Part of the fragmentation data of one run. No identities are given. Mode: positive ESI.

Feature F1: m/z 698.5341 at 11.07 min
LARGE (above 33% of base peak):
184.068, 264.262
MEDIUM (8-33%):
124.995, 253.268, 265.264, 266.277, 282.273, 313.264, 339.277, 518.479, 536.500, 537.486, 622.009
SMALL (below 8%):
137.130, 167.181, 252.264, 279.260, 355.190, 412.215, 519.483, 520.489, 659.274

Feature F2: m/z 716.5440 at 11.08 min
LARGE (above 33% of base peak):
264.262
MEDIUM (8-33%):
184.069, 252.262, 265.264, 282.271, 518.477, 519.481, 536.487
SMALL (below 8%):
247.234, 253.266, 266.270, 272.251, 283.275, 506.477, 507.482, 520.489, 537.490, 698.533, 699.537

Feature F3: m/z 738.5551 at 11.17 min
LARGE (above 33% of base peak):
184.077, 738.556
MEDIUM (8-33%):
185.079
SMALL (below 8%):
113.026, 125.001, 146.982, 186.080, 241.212, 262.227, 279.266, 313.282, 354.200, 375.261, 413.284, 537.537, 556.516, 597.486, 599.508, 680.508, 683.498, 735.495, 735.579

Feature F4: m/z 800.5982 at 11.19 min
LARGE (above 33% of base peak):
184.080
MEDIUM (8-33%):
146.987, 185.083, 413.276, 619.487
SMALL (below 8%):
414.282, 597.497, 620.490, 659.617, 743.477, 800.599

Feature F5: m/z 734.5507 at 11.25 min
LARGE (above 33% of base peak):
184.070
MEDIUM (8-33%):
185.075
SMALL (below 8%):
124.998, 186.072, 313.271, 590.545, 595.458, 734.555

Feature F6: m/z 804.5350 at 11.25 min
LARGE (above 33% of base peak):
184.071
MEDIUM (8-33%):
146.980, 625.498, 749.492
SMALL (below 8%):
124.998, 185.074, 186.074, 222.086, 385.266, 413.253, 465.228, 550.340, 597.465, 603.523, 619.450, 620.458, 623.481, 660.580, 743.440, 801.565, 802.520, 804.531

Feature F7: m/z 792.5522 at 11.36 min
LARGE (above 33% of base peak):
184.072, 605.542, 606.544
MEDIUM (8-33%):
185.075, 264.267, 352.282, 518.486, 607.551
SMALL (below 8%):
95.086, 137.131, 146.981, 186.077, 252.268, 265.252, 267.266, 282.274, 339.283, 341.302, 536.497, 648.495, 655.560, 698.545

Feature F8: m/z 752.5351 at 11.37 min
LARGE (above 33% of base peak):
184.078
MEDIUM (8-33%):
146.986, 185.081, 361.285, 363.298, 547.481, 569.465, 570.464, 693.459, 752.531
SMALL (below 8%):
125.004, 150.138, 186.082, 362.285, 392.301, 548.479, 571.473, 607.567, 613.570, 694.464, 749.630, 750.629

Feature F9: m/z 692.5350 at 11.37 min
LARGE (above 33% of base peak):
184.079
MEDIUM (8-33%):
185.081, 282.285, 313.281
SMALL (below 8%):
97.107, 108.058, 119.022, 125.001, 125.020, 170.148, 191.111, 194.126, 205.128, 233.026, 235.134, 310.318, 339.252, 407.239, 553.517, 689.498, 689.566, 692.538

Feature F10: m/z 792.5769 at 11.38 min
LARGE (above 33% of base peak):
184.078, 605.560, 606.565
MEDIUM (8-33%):
185.081, 264.275, 607.568
SMALL (below 8%):
109.105, 125.002, 186.084, 252.273, 265.259, 267.272, 339.294, 341.312, 352.292, 506.503, 518.506, 536.512, 604.550, 648.520, 655.580, 698.571

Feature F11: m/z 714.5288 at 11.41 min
LARGE (above 33% of base peak):
184.080, 264.277
MEDIUM (8-33%):
538.536, 573.506, 575.516
SMALL (below 8%):
125.005, 135.123, 185.082, 252.278, 265.281, 266.290, 272.267, 282.287, 284.304, 339.299, 518.507, 519.510, 520.525, 536.525, 556.545, 574.507, 698.576

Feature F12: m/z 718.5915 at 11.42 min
LARGE (above 33% of base peak):
184.077
MEDIUM (8-33%):
264.272, 538.524
SMALL (below 8%):
125.003, 185.081, 252.274, 265.274, 266.288, 272.263, 282.282, 284.299, 285.301, 518.498, 520.511, 536.510, 539.527, 556.537, 557.536, 574.495, 575.507

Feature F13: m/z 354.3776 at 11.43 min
LARGE (above 33% of base peak):
284.298, 354.377
MEDIUM (8-33%):
184.077, 285.302
SMALL (below 8%):
109.104, 116.110, 124.973, 125.000, 130.126, 144.143, 174.990, 178.059, 180.174, 195.145, 200.199, 212.880, 230.148, 251.063, 256.274, 264.273, 312.335, 351.346

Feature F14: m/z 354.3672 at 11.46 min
LARGE (above 33% of base peak):
354.367
MEDIUM (8-33%):
184.071, 284.290
SMALL (below 8%):
100.072, 102.091, 124.998, 130.130, 145.137, 149.128, 151.174, 159.158, 172.165, 195.167, 200.195, 214.094, 214.214, 224.168, 236.227, 254.139, 256.256, 285.294, 334.817

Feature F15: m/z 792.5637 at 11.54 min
LARGE (above 33% of base peak):
184.076, 605.553
MEDIUM (8-33%):
185.079, 606.558
SMALL (below 8%):
111.118, 123.119, 125.002, 137.136, 146.984, 155.013, 186.080, 247.244, 265.256, 267.272, 339.288, 341.307, 352.285, 421.273, 603.535, 604.537, 607.561, 792.567

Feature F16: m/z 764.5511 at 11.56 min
LARGE (above 33% of base peak):
184.082, 623.525
MEDIUM (8-33%):
185.085, 337.287, 624.527, 709.539
SMALL (below 8%):
109.107, 125.003, 146.990, 161.141, 164.016, 186.088, 203.187, 263.250, 269.236, 338.289, 563.562, 577.542, 579.551, 625.534, 627.554, 761.613

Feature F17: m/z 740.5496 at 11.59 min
LARGE (above 33% of base peak):
597.511, 599.525, 600.531
MEDIUM (8-33%):
184.081, 263.247, 306.293, 313.286, 337.288, 598.513, 601.535, 603.557
SMALL (below 8%):
107.091, 121.108, 123.124, 135.122, 137.139, 146.988, 149.141, 161.140, 175.157, 239.245, 602.534

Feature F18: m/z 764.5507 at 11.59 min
LARGE (above 33% of base peak):
184.081, 623.526
MEDIUM (8-33%):
185.085, 337.286, 339.304, 624.530, 709.539
SMALL (below 8%):
125.006, 146.990, 164.017, 186.086, 189.173, 203.189, 338.289, 361.288, 563.557, 577.534, 579.559, 625.534, 627.559, 761.614, 762.525

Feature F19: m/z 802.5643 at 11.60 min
LARGE (above 33% of base peak):
146.989, 184.081, 619.492, 620.495, 743.489, 802.563
MEDIUM (8-33%):
313.285, 597.508, 621.498, 744.491, 745.493
SMALL (below 8%):
145.106, 147.992, 185.086, 239.247, 441.254, 478.346, 487.239, 488.242, 598.511, 599.515, 622.497

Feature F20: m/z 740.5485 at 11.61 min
LARGE (above 33% of base peak):
599.525, 600.528
MEDIUM (8-33%):
109.106, 184.081, 263.247, 306.291, 313.287, 337.286, 597.505, 598.515, 601.532
SMALL (below 8%):
95.090, 107.090, 123.121, 137.139, 146.988, 163.156, 175.154, 245.237, 319.273, 339.301, 603.555

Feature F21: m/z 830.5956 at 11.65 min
LARGE (above 33% of base peak):
184.082, 645.508
MEDIUM (8-33%):
146.989, 646.513, 769.505, 770.503, 828.577
SMALL (below 8%):
121.105, 125.007, 185.086, 337.286, 385.286, 490.258, 623.523, 624.526, 646.593, 647.510, 651.558, 666.668, 771.509, 775.560, 830.587

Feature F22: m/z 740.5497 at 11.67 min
LARGE (above 33% of base peak):
599.525, 600.529
MEDIUM (8-33%):
184.082, 263.247, 306.290, 337.288, 601.534, 603.554
SMALL (below 8%):
95.093, 105.076, 109.106, 121.107, 123.122, 133.110, 135.122, 149.140, 245.236, 265.264, 307.294, 597.509, 602.539, 605.566

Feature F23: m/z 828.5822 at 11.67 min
LARGE (above 33% of base peak):
146.989, 184.082, 645.509, 646.512, 769.507, 828.581
MEDIUM (8-33%):
337.285, 623.525, 624.530, 647.516, 770.508
SMALL (below 8%):
105.074, 109.108, 147.991, 185.083, 186.086, 338.286, 391.304, 465.257, 489.257, 525.333, 771.510

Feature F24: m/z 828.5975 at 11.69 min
LARGE (above 33% of base peak):
146.992, 184.085, 645.520, 646.526, 769.520, 828.596
MEDIUM (8-33%):
337.292, 623.540, 624.542, 647.529, 770.524, 771.531
SMALL (below 8%):
123.124, 185.087, 338.298, 385.292, 465.267, 489.266, 490.272, 625.541, 769.644, 773.554

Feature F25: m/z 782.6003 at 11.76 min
LARGE (above 33% of base peak):
184.084
MEDIUM (8-33%):
185.085, 782.598
SMALL (below 8%):
125.006, 186.086

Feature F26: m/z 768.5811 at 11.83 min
LARGE (above 33% of base peak):
184.080
MEDIUM (8-33%):
146.987, 583.485, 709.534
SMALL (below 8%):
185.083, 339.297, 341.315, 385.279, 561.503, 562.515, 563.558, 584.490, 624.523, 625.531, 627.550, 628.549, 629.561, 631.583, 707.478, 708.481, 710.536, 766.556

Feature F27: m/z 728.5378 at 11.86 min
LARGE (above 33% of base peak):
146.986, 184.079
MEDIUM (8-33%):
185.082, 337.285, 523.483, 545.465, 546.469, 669.459, 670.467, 728.533
SMALL (below 8%):
95.090, 125.004, 155.018, 211.210, 338.283, 339.297, 361.284, 362.279, 392.301, 413.212, 524.486, 671.460

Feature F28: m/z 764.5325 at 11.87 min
LARGE (above 33% of base peak):
184.077, 623.511, 624.515
MEDIUM (8-33%):
146.986, 185.080, 625.518
SMALL (below 8%):
117.074, 119.089, 131.088, 145.104, 159.121, 201.168, 239.241, 240.246, 313.277, 354.285, 385.277, 583.479, 584.478, 627.539, 707.470, 709.525

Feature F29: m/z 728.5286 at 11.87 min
LARGE (above 33% of base peak):
146.985, 184.077
MEDIUM (8-33%):
337.277, 523.479, 545.461, 669.456, 670.457, 728.526
SMALL (below 8%):
109.106, 125.002, 185.082, 211.209, 307.304, 338.280, 339.296, 361.275, 365.315, 392.302, 441.242, 524.485, 546.466, 587.540

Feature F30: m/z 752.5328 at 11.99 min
LARGE (above 33% of base peak):
184.069
MEDIUM (8-33%):
361.262, 362.265
SMALL (below 8%):
95.084, 119.086, 121.098, 125.001, 129.070, 157.100, 159.112, 161.130, 185.073, 292.293, 337.263, 359.251, 360.249, 363.278, 389.293, 570.500, 608.534, 611.485, 694.497

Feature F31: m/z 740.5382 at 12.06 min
LARGE (above 33% of base peak):
313.281, 599.516, 600.519
MEDIUM (8-33%):
184.078, 203.185, 314.284, 601.523
SMALL (below 8%):
95.089, 109.106, 119.091, 121.104, 123.120, 131.090, 133.106, 137.137, 239.243, 269.232, 282.285, 330.286, 361.283, 367.291, 603.545

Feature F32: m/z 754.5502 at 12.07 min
LARGE (above 33% of base peak):
184.079
MEDIUM (8-33%):
146.987, 361.282, 549.499, 571.480, 695.474, 754.548
SMALL (below 8%):
95.089, 107.091, 109.107, 125.004, 185.083, 362.283, 363.296, 392.299, 439.226, 550.503, 572.485, 611.550, 696.476

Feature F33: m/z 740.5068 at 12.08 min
LARGE (above 33% of base peak):
313.269, 599.491, 600.494
MEDIUM (8-33%):
184.071, 203.177, 314.271, 601.496
SMALL (below 8%):
95.085, 105.069, 107.084, 109.100, 119.084, 133.100, 135.115, 175.145, 239.232, 269.220, 282.274, 330.273, 361.266, 367.277, 603.520

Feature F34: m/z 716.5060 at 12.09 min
LARGE (above 33% of base peak):
575.490, 576.493
MEDIUM (8-33%):
184.071, 577.498
SMALL (below 8%):
95.084, 109.099, 121.101, 123.116, 135.114, 239.232, 245.222, 263.233, 282.275, 306.274, 307.273, 313.268, 337.267

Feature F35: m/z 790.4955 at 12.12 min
LARGE (above 33% of base peak):
184.064
MEDIUM (8-33%):
605.513, 606.515, 649.479, 650.482
SMALL (below 8%):
185.066, 265.237, 339.268, 352.265, 354.258, 607.516, 651.487

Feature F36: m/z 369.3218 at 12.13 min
LARGE (above 33% of base peak):
109.093, 119.077, 133.091, 135.108, 147.106, 161.121
MEDIUM (8-33%):
95.079, 105.063, 107.078, 121.093, 123.107, 145.090, 149.121, 159.105, 175.135, 187.132, 201.147, 203.165, 215.163, 229.177, 243.192, 369.321

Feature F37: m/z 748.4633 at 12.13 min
LARGE (above 33% of base peak):
184.060, 385.242, 605.498
MEDIUM (8-33%):
266.262, 279.246, 364.232, 386.245, 606.502, 607.455
SMALL (below 8%):
105.063, 107.078, 119.076, 121.092, 131.075, 145.091, 147.105, 185.062, 359.229, 361.245, 365.234, 607.502, 746.537

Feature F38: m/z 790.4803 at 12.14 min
LARGE (above 33% of base peak):
184.059
MEDIUM (8-33%):
185.062, 605.498, 606.502, 649.464
SMALL (below 8%):
186.064, 265.231, 650.466, 651.473

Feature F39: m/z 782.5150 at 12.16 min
LARGE (above 33% of base peak):
184.066, 185.065
MEDIUM (8-33%):
124.992, 782.514
SMALL (below 8%):
104.101, 166.052, 186.065, 496.303

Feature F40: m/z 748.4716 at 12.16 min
LARGE (above 33% of base peak):
184.061, 385.246
MEDIUM (8-33%):
266.265, 279.248, 364.235, 386.248, 605.503
SMALL (below 8%):
105.064, 107.079, 119.078, 131.078, 133.092, 145.091, 280.252, 354.252, 359.231, 365.235, 387.250, 604.490, 606.509, 607.460, 608.464

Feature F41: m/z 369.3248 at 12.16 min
LARGE (above 33% of base peak):
109.094, 147.108, 161.122, 369.328
MEDIUM (8-33%):
91.048, 93.062, 95.082, 105.063, 107.079, 121.093, 133.091, 135.108, 148.111, 149.123, 159.106, 175.136, 187.135, 201.149, 205.181, 215.164, 217.178, 243.193

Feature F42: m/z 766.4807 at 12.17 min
LARGE (above 33% of base peak):
184.061, 625.472, 626.475
MEDIUM (8-33%):
185.065, 339.264, 340.268, 627.481
SMALL (below 8%):
104.102, 117.062, 121.093, 135.107, 145.093, 163.139, 186.065, 203.164, 265.238, 269.205, 330.254, 331.257, 341.279, 361.245, 763.541

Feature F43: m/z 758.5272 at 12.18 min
LARGE (above 33% of base peak):
184.067
MEDIUM (8-33%):
185.067, 758.526
SMALL (below 8%):
124.994, 186.068

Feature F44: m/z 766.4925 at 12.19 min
LARGE (above 33% of base peak):
184.064, 339.270, 625.482, 626.486
MEDIUM (8-33%):
185.067, 203.169, 330.259, 340.273, 627.490
SMALL (below 8%):
95.082, 105.065, 121.095, 131.079, 133.094, 135.110, 147.110, 186.068, 265.237, 269.210, 341.282, 361.254, 393.279

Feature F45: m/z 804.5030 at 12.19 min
LARGE (above 33% of base peak):
184.064
MEDIUM (8-33%):
146.975, 621.448, 745.433, 804.503
SMALL (below 8%):
124.994, 185.068, 313.255, 599.467, 622.453, 623.455, 746.435

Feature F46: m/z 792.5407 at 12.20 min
LARGE (above 33% of base peak):
184.064
MEDIUM (8-33%):
185.066, 605.512, 606.518
SMALL (below 8%):
104.101, 119.078, 124.994, 146.973, 239.218, 265.237, 267.253, 339.269, 352.266, 419.227, 604.493, 607.514, 649.479, 650.481, 651.492, 652.493, 792.539

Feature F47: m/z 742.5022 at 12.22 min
LARGE (above 33% of base peak):
184.066, 601.490, 602.494
MEDIUM (8-33%):
263.222, 313.260, 599.475, 600.484, 603.504, 605.519
SMALL (below 8%):
95.082, 109.097, 121.098, 123.112, 135.112, 147.111, 149.125, 165.156, 265.240, 306.267, 314.263, 337.260, 604.504

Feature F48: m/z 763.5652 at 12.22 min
LARGE (above 33% of base peak):
184.068
MEDIUM (8-33%):
185.070, 186.071
SMALL (below 8%):
625.490, 760.540

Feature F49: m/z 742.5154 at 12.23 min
LARGE (above 33% of base peak):
601.500, 602.504
MEDIUM (8-33%):
184.070, 599.484, 603.513, 605.532
SMALL (below 8%):
95.083, 109.100, 111.115, 123.115, 135.116, 163.145, 175.145, 263.230, 265.247, 306.270, 308.288, 313.264, 337.263, 339.281, 600.483, 604.518

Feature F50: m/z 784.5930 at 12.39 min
LARGE (above 33% of base peak):
184.079
MEDIUM (8-33%):
185.080, 784.591
SMALL (below 8%):
125.003

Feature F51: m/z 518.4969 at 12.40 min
LARGE (above 33% of base peak):
262.255, 263.259
MEDIUM (8-33%):
250.257, 251.258, 264.267, 280.267, 281.266
SMALL (below 8%):
88.006, 109.100, 125.001, 133.104, 148.932, 169.030, 257.267, 265.056, 265.280, 282.342, 358.192, 515.362, 515.529, 516.362, 518.500

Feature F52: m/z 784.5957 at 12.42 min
LARGE (above 33% of base peak):
184.080
MEDIUM (8-33%):
185.080, 784.593
SMALL (below 8%):
125.003, 186.081

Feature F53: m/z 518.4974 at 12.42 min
LARGE (above 33% of base peak):
262.255, 263.258
MEDIUM (8-33%):
250.254, 251.272, 256.266, 280.268
SMALL (below 8%):
136.114, 147.116, 224.004, 244.107, 258.285, 261.924, 262.184, 264.269, 265.264, 280.309, 282.281, 283.111, 333.078, 500.477, 516.397, 516.532

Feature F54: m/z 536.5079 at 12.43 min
LARGE (above 33% of base peak):
262.256
MEDIUM (8-33%):
250.256, 263.259, 264.270, 280.266
SMALL (below 8%):
251.259, 256.266, 281.269, 518.497

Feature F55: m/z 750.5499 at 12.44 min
LARGE (above 33% of base peak):
361.278, 387.293
MEDIUM (8-33%):
121.104, 184.076, 266.286, 279.272, 362.281, 364.265, 385.277, 388.298, 390.281, 609.528
SMALL (below 8%):
95.088, 105.072, 107.088, 133.104, 135.119, 145.104, 203.183, 389.298, 606.558, 610.535

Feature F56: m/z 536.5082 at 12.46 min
LARGE (above 33% of base peak):
262.256
MEDIUM (8-33%):
236.240, 250.256, 263.259, 264.272, 280.265
SMALL (below 8%):
91.057, 138.177, 148.867, 252.272, 254.248, 256.265, 264.107, 264.197, 264.233, 264.321, 265.279, 281.270, 282.284, 500.458, 500.494, 518.493

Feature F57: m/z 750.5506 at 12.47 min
LARGE (above 33% of base peak):
361.278, 387.293
MEDIUM (8-33%):
119.088, 121.104, 131.088, 135.119, 184.076, 203.183, 269.230, 279.272, 292.303, 362.281, 364.265, 388.298, 390.280, 606.554, 609.527, 611.543
SMALL (below 8%):
107.088, 133.105, 330.285, 610.534

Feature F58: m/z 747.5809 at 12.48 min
LARGE (above 33% of base peak):
184.076, 361.278, 387.294, 605.555
MEDIUM (8-33%):
133.104, 203.183, 292.304, 362.283, 364.266, 385.277, 388.298, 390.280, 603.536, 606.561, 609.531
SMALL (below 8%):
95.088, 105.073, 107.089, 117.071, 121.104, 135.121, 602.525

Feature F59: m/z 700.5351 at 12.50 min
LARGE (above 33% of base peak):
337.278
MEDIUM (8-33%):
266.287, 279.271, 313.278, 338.281, 364.267
SMALL (below 8%):
95.088, 109.104, 123.120, 133.103, 135.120, 147.120, 155.012, 163.152, 245.228, 263.241, 267.290, 306.284, 339.290, 365.266, 559.511, 560.516

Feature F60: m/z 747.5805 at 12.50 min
LARGE (above 33% of base peak):
184.077, 361.278, 387.294
MEDIUM (8-33%):
133.104, 135.119, 203.183, 269.231, 292.304, 362.281, 390.281, 605.557, 606.560, 609.528
SMALL (below 8%):
105.073, 119.088, 121.104, 131.089, 147.120, 185.079, 305.287, 364.266, 603.538

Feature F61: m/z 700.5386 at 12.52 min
LARGE (above 33% of base peak):
337.281
MEDIUM (8-33%):
266.291, 279.274, 338.284, 364.268
SMALL (below 8%):
95.088, 97.067, 109.106, 121.105, 123.120, 135.121, 147.123, 149.136, 163.152, 263.242, 264.245, 306.287, 313.280, 339.292, 365.275, 559.519, 560.522

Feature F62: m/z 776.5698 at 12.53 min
LARGE (above 33% of base peak):
387.297
MEDIUM (8-33%):
119.089, 146.986, 147.121, 161.137, 184.078, 361.281, 385.278, 388.299, 389.310, 390.287, 597.497
SMALL (below 8%):
105.073, 107.088, 109.103, 131.089, 135.119, 175.152, 187.149, 292.308, 386.285, 464.328

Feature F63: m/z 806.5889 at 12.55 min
LARGE (above 33% of base peak):
184.080
MEDIUM (8-33%):
146.987, 623.517, 806.589
SMALL (below 8%):
185.084, 601.535, 602.542, 624.521, 747.510, 748.515, 749.525

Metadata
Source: Homo sapiens
Mass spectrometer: maXis
Study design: Human gastrointestinal mucosal biopsies and stool were profiled by untargeted LC-MS metabolomics. Aqueous and organic extraction fractions were measured separately.
Preparation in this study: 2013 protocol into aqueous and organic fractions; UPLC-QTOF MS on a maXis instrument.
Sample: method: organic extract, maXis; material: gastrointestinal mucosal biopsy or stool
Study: Human dataset
